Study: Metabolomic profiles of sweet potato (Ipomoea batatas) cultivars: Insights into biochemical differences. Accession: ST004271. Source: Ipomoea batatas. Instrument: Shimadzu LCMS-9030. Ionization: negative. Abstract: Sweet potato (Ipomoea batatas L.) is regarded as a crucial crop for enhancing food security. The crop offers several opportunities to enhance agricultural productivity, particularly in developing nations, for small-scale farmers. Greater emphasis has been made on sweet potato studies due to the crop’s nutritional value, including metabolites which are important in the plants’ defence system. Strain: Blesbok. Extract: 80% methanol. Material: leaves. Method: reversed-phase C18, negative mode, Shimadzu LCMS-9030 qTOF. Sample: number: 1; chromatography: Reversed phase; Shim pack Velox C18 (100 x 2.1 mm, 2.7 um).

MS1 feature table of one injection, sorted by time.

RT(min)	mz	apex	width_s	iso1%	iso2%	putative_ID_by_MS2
4.65	213.1496	7.7e4	5	15	2
4.65	281.1372	4.9e3	5	16	-
4.66	635.2359	1.2e4	5	-	-	C31H39O14-
4.70	549.2354	5.3e3	6	34	-
4.70	645.2569	3.9e3	8	-	-
4.71	757.3878	6.2e3	5	46	-
4.74	563.2147	5.2e4	6	33	8
4.74	519.2247	2.5e4	6	31	8
4.74	479.2071	5.1e3	8	-	-
4.78	207.1389	6.0e3	5	18	-
4.81	477.2139	1.6e4	6	29	-	C25H33O9-
4.83	489.2713	1.2e4	6	29	-
4.83	516.2228	4.3e3	6	-	-
4.83	581.2852	1.2e4	6	37	8
4.84	871.4200	4.3e3	7	54	-
4.87	537.2622	6.1e3	6	36	11
4.88	293.1760	1.8e4	6	20	-
4.95	239.0877	5.6e3	7	14	-
4.98	487.2558	2.2e4	6	-	-
4.99	488.2592	5.8e3	6	-	-
5.00	605.2984	4.0e3	6	41	-
5.01	649.2879	7.1e3	6	46	-	C33H45O13-
5.12	563.2773	5.4e3	6	44	-
5.20	698.3704	8.4e3	6	31	-
5.21	697.3668	2.2e4	6	-	-
5.23	521.2760	7.0e3	11	34	-
5.27	493.2218	2.2e4	9	25	6
5.27	741.3933	4.2e3	6	41	-
5.36	593.2650	4.5e3	11	41	-
5.37	471.2608	5.9e3	6	-	-
5.40	575.3084	5.6e3	12	33	-	C28H47O12-
5.40	286.2389	4.3e3	5	-	-
5.44	309.2074	1.0e4	5	23	-
5.47	447.2396	1.4e4	6	-	-
5.48	448.2431	4.0e3	6	-	-
5.50	449.2548	9.2e3	6	32	-	C25H37O7-
5.55	471.2609	9.9e3	6	-	-
5.74	631.2771	4.7e3	5	-	-
5.78	431.2446	6.9e3	5	-	-
6.01	293.2123	3.7e4	6	20	4
6.01	361.2000	4.4e3	6	27	-
6.05	719.3510	7.4e3	7	45	-
6.05	461.2551	1.1e4	6	30	-
6.06	493.2815	1.1e4	6	34	7
6.08	463.2704	9.6e3	5	33	8
6.17	557.2978	1.4e4	3	29	8
6.18	721.5504	6.6e3	1	-	-
6.20	723.5083	4.8e3	1	-	-
6.21	725.3774	4.7e3	15	-	-
6.21	721.9317	4.4e3	7	108	-
6.22	722.0302	5.4e3	5	119	-
6.22	721.6069	4.8e3	7	-	-
6.22	675.3614	1.3e5	15	38	-
6.22	772.3625	5.1e3	14	-	-
6.22	722.0650	4.9e3	6	-	-
6.22	722.0935	4.8e3	6	-	-
6.22	722.1817	4.6e3	6	-	-
6.22	722.2409	4.5e3	3	-	-
6.22	721.8361	3.9e3	4	-	-
6.22	721.3672	5.6e5	16	59	17
6.22	711.3380	8.8e4	15	37	41
6.22	723.2880	5.2e3	5	54	-
6.22	722.1257	4.9e3	6	84	-
6.22	721.7153	4.2e3	2	-	-
6.23	397.1357	1.1e4	14	-	-
6.23	721.9665	4.8e3	6	95	-
6.23	722.8128	3.9e3	6	-	-
6.24	677.3675	1.3e4	15	-	-
6.24	722.5570	8.0e3	8	-	-
6.24	722.1525	4.3e3	6	-	-
6.24	722.6848	4.2e3	6	-	-
6.24	714.3394	1.3e4	16	30	-
6.24	721.9971	4.0e3	7	-	-
6.25	738.3570	8.9e3	15	-	-
6.25	723.1018	6.3e3	5	26	-
6.25	721.6451	4.0e3	7	-	-
6.26	675.5155	6.7e3	2	-	-
6.26	711.4984	3.9e3	5	-	-
6.26	723.0023	4.3e3	6	-	-
6.28	723.1345	5.1e3	4	-	-
6.28	807.4748	3.9e3	2	37	-
6.31	697.3669	4.4e3	3	37	-
6.31	557.2978	9.1e3	3	31	10
6.34	773.3382	1.4e4	17	-	-
6.34	723.5303	5.2e3	3	-	-
6.34	795.3016	6.3e3	17	-	-
6.34	723.2254	5.5e3	5	-	-
6.34	722.5902	4.9e3	15	-	-
6.34	723.0651	4.2e3	14	-	-
6.34	722.1523	4.1e3	6	-	-
6.35	789.3542	3.0e4	17	-	-
6.35	775.2868	7.2e3	16	-	-
6.35	723.5385	5.7e3	2	-	-
6.35	723.1573	5.7e3	6	50	-
6.35	722.1258	5.1e3	6	-	-
6.35	711.4969	4.2e3	3	-	-
6.35	724.3754	2.1e4	15	-	-
6.35	721.4780	1.8e4	5	-	-
6.35	721.5736	8.2e3	15	-	-
6.35	805.3196	5.7e3	16	-	-
6.35	723.5067	4.9e3	3	-	-
6.36	771.3590	1.2e4	15	-	-
6.36	675.5230	5.9e3	4	-	-
6.36	722.0318	5.2e3	6	65	-
6.36	721.6067	4.8e3	7	-	-
6.36	415.1463	4.5e3	14	-	-
6.36	722.6538	4.3e3	8	66	-
6.37	807.3129	8.6e4	16	50	20
6.37	790.3575	1.2e4	17	30	-
6.37	721.6445	3.9e3	5	-	-
6.37	774.3416	5.5e3	17	-	-
6.38	723.2542	5.4e3	2	-	-
6.38	723.1947	4.4e3	9	-	-
6.39	793.2973	3.0e4	17	51	-
6.41	675.5140	4.8e3	4	-	-
6.42	527.2873	3.3e4	6	31	8	C27H43O10-
6.43	575.2544	9.8e3	13	-	-
6.43	734.2408	6.4e3	6	60	-
6.44	819.1845	8.5e3	5	63	43
6.45	733.2382	1.1e4	7	-	-
6.45	347.1718	9.2e3	3	28	13
6.45	311.2018	1.0e4	5	26	-	C21H27O2-
6.45	697.3667	4.6e3	6	35	-
6.48	559.6935	4.6e3	6	-	-
6.48	560.4494	4.9e3	13	68	-
6.48	560.0048	4.1e3	5	-	-
6.50	550.2881	3.9e4	12	-	-
6.50	265.1482	1.0e4	8	18	9
6.50	559.6576	5.3e3	5	-	-
6.50	559.9518	5.2e3	5	-	-
6.50	560.9768	4.0e3	5	74	-
6.50	560.8834	6.2e3	3	-	-
6.50	559.5264	5.4e3	4	-	-
6.50	560.1948	4.6e3	5	79	-
6.50	560.1123	4.6e3	6	67	-
6.50	560.2784	4.4e3	5	69	-
6.50	559.3139	5.9e5	14	52	11
6.50	559.8764	4.6e3	4	-	-
6.50	560.0580	4.2e3	6	87	-
6.50	560.8415	4.1e3	12	-	-
6.50	549.4282	4.1e3	2	38	-
6.50	560.2480	4.0e3	6	85	-
6.51	559.9292	4.7e3	5	-	-
6.51	559.8996	4.5e3	3	-	-
6.52	559.9830	4.7e3	6	-	-
6.53	560.0318	5.6e3	7	-	-
6.53	559.5850	4.1e3	2	-	-
6.54	687.2328	1.3e4	6	56	31
6.55	474.2635	4.2e4	6	28	-	LPE 18:3, C23H42NO7P [M-H]-
6.55	563.3205	1.2e4	9	26	-
6.56	723.3820	7.2e4	6	-	-
6.56	773.1791	4.5e3	5	64	-
6.56	715.3522	4.4e3	6	-	-
6.56	560.8915	4.0e3	6	-	-
6.56	791.3695	3.9e3	6	41	-
6.56	677.3763	1.1e4	6	40	12
6.57	724.3858	2.7e4	6	28	8
6.57	809.3280	6.7e3	4	45	19
6.57	795.3119	4.5e3	5	-	-
6.57	562.3176	4.2e4	10	-	-
6.57	527.2873	2.6e4	6	29	-	C27H43O10-
6.57	518.2534	2.5e4	7	-	-	C24H41NO9P-
6.59	519.2569	7.6e3	7	-	-
6.60	559.8443	4.4e3	12	-	-
6.60	559.9829	4.9e3	5	-	-
6.61	559.8768	4.8e3	4	-	-
6.61	130.9437	4.7e3	13	-	-
6.61	514.3115	1.2e4	6	-	-
6.61	559.6586	5.2e3	4	83	-
6.61	559.8112	5.2e3	5	-	-
6.62	609.3058	1.4e4	5	34	-
6.62	611.2850	1.2e4	13	-	-
6.62	559.9517	4.9e3	4	-	-
6.62	576.3037	7.2e3	6	33	10
6.62	631.2438	4.6e3	6	-	-
6.63	549.2847	1.3e5	12	-	-
6.63	551.2829	4.8e4	12	32	-
6.63	559.4392	1.2e4	4	-	-
6.63	559.5272	5.0e3	4	112	-
6.63	559.8993	4.5e3	2	35	-
6.63	560.2785	4.3e3	5	-	-
6.63	513.3080	3.9e4	6	-	-
6.63	559.4115	2.0e4	4	-	-
6.63	612.2885	3.9e3	13	-	-
6.63	613.2335	1.8e4	7	47	-
6.63	560.4752	6.5e3	5	-	-
6.63	560.1948	4.2e3	3	-	-
6.64	277.2174	1.4e4	6	21	-
6.64	502.2950	1.6e4	4	31	7
6.65	577.4132	5.5e3	1	-	-
6.67	645.2579	2.2e4	20	41	14
6.67	503.2429	4.7e3	8	38	-
6.68	559.4802	4.0e3	2	-	-
6.70	559.4568	5.7e3	2	-	-
6.71	578.9600	6.0e3	11	-	-
6.72	577.8665	8.2e3	13	-	-
6.72	297.1532	5.1e3	9	25	-
6.73	577.6570	6.7e3	14	-	-
6.73	580.0036	4.4e3	6	-	-
6.73	579.4426	4.1e3	15	82	-
6.73	577.5790	7.7e3	16	-	-
6.73	579.1584	6.3e3	14	-	-
6.73	629.2281	4.7e3	5	45	-
6.74	529.3029	1.6e4	7	-	-	C27H45O10-
6.74	577.6905	9.3e3	6	81	-
6.74	578.0509	8.5e3	14	-	-
6.74	578.1948	8.3e3	15	73	-
6.74	579.8797	3.9e3	3	-	-
6.74	578.1655	1.1e4	15	-	-
6.74	577.9729	7.4e3	13	-	-
6.74	578.9341	5.4e3	11	-	-
6.74	578.6198	4.6e3	16	-	-
6.75	577.2706	6.6e5	21	60	24
6.75	577.7756	8.8e3	14	106	-
6.75	578.8232	6.8e3	14	-	-
6.75	577.5442	6.8e3	6	-	-
6.75	578.9036	5.9e3	16	-	-
6.75	578.5056	5.5e3	15	-	-
6.75	594.2779	4.0e4	10	25	-
6.75	677.1956	1.9e4	6	41	23
6.75	693.1997	1.3e4	6	39	18
6.75	577.8065	8.5e3	15	144	-
6.75	577.4857	7.6e3	14	-	-
6.75	577.6178	7.3e3	5	116	-
6.75	577.7160	6.0e3	13	-	-
6.75	530.3065	5.3e3	7	-	-
6.75	579.0543	5.3e3	16	-	-
6.75	578.7333	4.7e3	14	33	20
6.76	577.9993	8.9e3	14	-	-
6.76	577.9205	8.0e3	13	-	-
6.76	579.0207	5.4e3	16	-	-
6.76	593.2745	1.3e5	11	-	-	LPI 18:3, C27H47O12P [M-H]-
6.76	577.8952	8.0e3	14	-	-
6.76	578.2210	7.2e3	14	-	-
6.76	577.7462	7.0e3	14	-	-
6.76	578.5893	5.0e3	14	-	-
6.76	579.1898	4.3e3	6	-	-
6.76	578.4774	4.9e3	15	-	-
6.77	577.5167	5.1e3	15	-	-
6.77	579.3920	4.8e3	16	56	23
6.77	577.8360	9.8e3	6	-	-
6.77	579.4179	7.2e3	14	-	-
6.77	578.3971	5.7e3	7	-	-
6.77	578.9902	5.1e3	17	-	-
6.78	577.1477	6.5e4	9	-	-
6.78	578.0797	8.9e3	8	-	-
6.78	579.9052	4.6e3	3	-	-
6.79	593.4209	5.3e3	2	-	-
6.81	578.3943	4.3e3	2	-	-
6.81	563.3291	5.4e3	3	-	-
6.82	593.4133	4.3e3	4	-	-
6.84	577.1406	4.2e4	4	-	-
6.84	579.8756	4.7e3	3	-	-
6.85	577.5453	4.8e3	8	-	-
6.86	578.4239	6.9e3	18	-	-
6.86	578.8513	4.0e3	2	-	-
6.87	579.8346	4.3e3	2	-	-
6.87	577.6244	6.6e3	6	-	-
6.87	699.3824	2.0e4	6	41	-
6.88	574.1892	8.3e3	7	44	-
6.88	578.3939	4.3e3	4	-	-
6.89	576.2035	5.9e3	7	-	-
6.89	530.3063	4.2e3	6	-	-
6.89	476.2791	4.5e4	6	28	-
6.90	503.2429	5.0e3	10	31	-	LPG 18:4, C24H41O9P [M-H]-
6.90	474.2636	2.7e4	9	30	-
6.93	577.8957	4.3e3	2	-	-
6.94	551.3001	5.4e3	8	-	-
6.95	561.3291	3.8e4	7	-	-
6.95	693.2002	4.0e3	6	-	-
6.95	577.1562	2.7e4	2	-	-
6.96	577.8302	4.1e3	1	-	-
6.97	577.0715	4.5e3	2	-	-
6.97	593.2746	1.5e5	8	30	7
6.97	505.2583	1.9e4	8	29	-
6.99	577.1455	2.2e4	3	-	-
7.02	431.2212	5.7e4	12	24	6
7.02	504.3106	2.4e4	9	-	-	C25H47NO7P-
7.03	499.2688	9.2e3	7	-	-
7.03	661.2623	4.2e3	8	-	-
7.03	443.2212	3.2e4	12	-	-	C22H36O7P-
7.03	725.3979	6.9e3	6	-	-
7.03	593.4235	5.4e3	3	37	-
7.04	553.2702	1.0e4	18	-	-
7.04	444.2247	8.5e3	12	-	-
7.07	505.3074	1.3e4	15	-	-
7.07	554.3028	7.8e3	6	-	-
7.07	566.3380	7.6e3	8	-	-
7.07	353.2007	5.2e3	7	17	-
7.08	636.2624	8.0e3	8	49	-
7.09	632.3195	6.4e3	7	33	-
7.09	564.3319	1.2e5	7	32	-	LPC 18:2, C26H50NO7P [M+HCOO]-
7.09	650.2782	5.2e3	8	-	-
7.10	520.2693	3.8e4	8	29	-	C24H43NO9P-
7.13	537.3292	7.4e3	5	34	-
7.17	595.1867	6.4e3	1	-	-
7.18	579.1651	7.1e3	3	-	-
7.18	596.4574	5.9e3	8	-	-
7.18	598.2992	5.1e3	11	-	-
7.19	311.1689	2.0e4	15	20	-	C17H27O3S-
7.19	581.2879	1.8e4	12	-	-
7.20	595.2903	3.8e5	11	32	8
7.20	695.2157	6.0e3	7	-	-
7.22	596.4366	4.3e3	2	-	-
7.24	595.1643	7.9e3	4	-	-
7.26	663.2778	1.6e4	10	34	10
7.28	647.2735	7.2e3	10	-	-
7.28	563.3449	6.3e3	4	-	-
7.28	115.9203	5.2e3	13	-	-
7.29	582.2894	4.7e3	11	27	-
7.29	579.2857	1.6e5	11	31	-
7.29	595.1911	5.0e3	1	-	-
7.29	396.1172	7.0e3	5	-	-
7.29	425.1487	5.4e3	4	22	48
7.30	377.1432	2.3e4	4	34	11
7.30	638.3659	1.1e4	3	51	18
7.30	116.9281	7.8e3	5	-	-
7.30	421.2275	7.4e3	6	28	-
7.30	439.2476	5.3e3	4	-	-
7.30	566.3472	6.5e3	6	-	-
7.30	595.4517	6.1e3	2	-	-
7.32	476.2793	1.5e5	6	26	5	C23H43NO7P-
7.32	507.2739	3.7e4	7	26	-
7.33	595.1787	4.7e3	5	-	-
7.33	433.2370	1.1e5	7	24	4
7.34	576.2048	1.5e4	7	36	-
7.34	277.2176	1.2e4	10	-	-
7.35	513.2246	9.9e3	15	27	9	C23H39NaO9P-
7.35	879.4817	8.6e3	7	53	18
7.35	293.1794	6.5e3	7	23	-
7.36	579.1886	4.6e3	10	48	-
7.36	546.1650	2.3e4	16	33	8
7.36	533.1627	4.1e3	7	40	15
7.36	445.2371	5.2e5	17	32	6	C22H38O7P-
7.36	892.4858	7.5e3	7	-	-
7.37	445.7282	4.1e3	5	-	-
7.38	545.1625	6.3e4	15	-	-
7.38	564.1367	4.0e3	18	-	-
7.38	891.4821	1.5e4	8	-	-	C44H77O14P2-
7.38	915.5026	7.2e3	6	49	15
7.38	949.4856	6.3e3	7	51	20
7.38	277.1543	1.2e4	12	-	-
7.38	595.4351	5.2e3	1	38	-
7.39	963.5246	1.5e4	6	53	-
7.39	958.5458	6.2e3	5	53	-
7.39	555.4281	5.0e3	2	-	-
7.39	476.4014	4.1e3	1	-	-
7.41	555.4399	6.2e3	6	-	-
7.44	556.1349	4.1e3	2	-	-
7.45	555.2858	4.5e5	15	32	-	C25H47O11S-
7.46	605.2421	5.0e3	8	43	13
7.47	571.2901	1.3e4	8	29	9	LPI 16:0, C25H49O12P [M-H]-
7.49	623.2735	6.9e3	16	35	14
7.50	566.3476	6.1e3	7	35	-	LPC 18:1, C26H52NO7P [M+HCOO]-
7.50	877.4036	5.4e3	7	-	-
7.51	555.1682	1.9e4	1	-	-
7.52	555.4455	7.6e3	5	-	-
7.52	407.2210	6.3e3	8	-	-
7.52	481.4120	6.3e3	8	-	-
7.52	325.1846	2.3e4	13	-	-
7.52	556.4154	5.6e3	2	-	-
7.54	326.1878	5.2e3	12	-	-
7.55	459.2527	1.4e4	13	-	-
7.55	927.5026	6.2e3	6	52	-
7.55	555.1050	4.4e3	4	-	-
7.56	446.3644	4.3e3	4	-	-
7.57	963.5242	2.8e4	8	52	-	C44H85O18P2-
7.57	555.1507	9.4e3	6	-	-
7.57	445.3864	4.2e3	12	-	-
7.58	985.5063	6.4e3	8	47	-
7.59	579.1892	3.9e3	8	-	-
7.59	481.2583	4.9e5	13	31	-	LPG 16:1, C22H43O9P [M-H]-
7.59	581.1837	6.3e4	9	36	-
7.59	556.1791	6.0e3	4	-	-
7.60	379.1590	5.9e3	5	32	-
7.60	556.1536	4.5e3	1	-	-
7.61	555.1766	6.9e3	2	-	-
7.61	555.1334	5.2e3	1	-	-
7.61	549.2457	1.4e4	12	29	-
7.61	556.4127	4.0e3	2	-	-
7.61	555.4515	4.0e3	7	-	-
7.62	483.3959	4.0e3	2	-	-
7.63	555.1650	1.0e4	1	-	-
7.63	666.0612	5.0e3	16	47	-
7.64	483.4062	6.1e3	4	-	-
7.65	452.2789	4.4e3	11	28	-	C21H43NO7P-
7.66	584.2008	7.8e3	5	-	-
7.66	987.5204	4.6e3	6	53	-
7.66	445.3630	5.3e3	3	-	-
7.66	965.5382	1.4e4	6	49	-
7.67	583.1967	2.2e4	6	-	-
7.67	555.1349	3.9e3	2	-	-
7.67	483.2733	2.6e5	9	24	5
7.68	967.5520	5.1e3	6	43	14
7.69	482.3872	4.7e3	11	-	-
7.70	551.2609	7.0e3	8	-	-
7.71	571.2900	8.9e3	8	-	-	LPI 16:0, C25H49O12P [M-H]-
7.71	581.3014	1.5e5	9	31	11
7.71	597.3059	2.3e4	7	-	-	LPI 18:1, C27H51O12P [M-H]-
7.73	598.3095	7.2e3	7	23	-
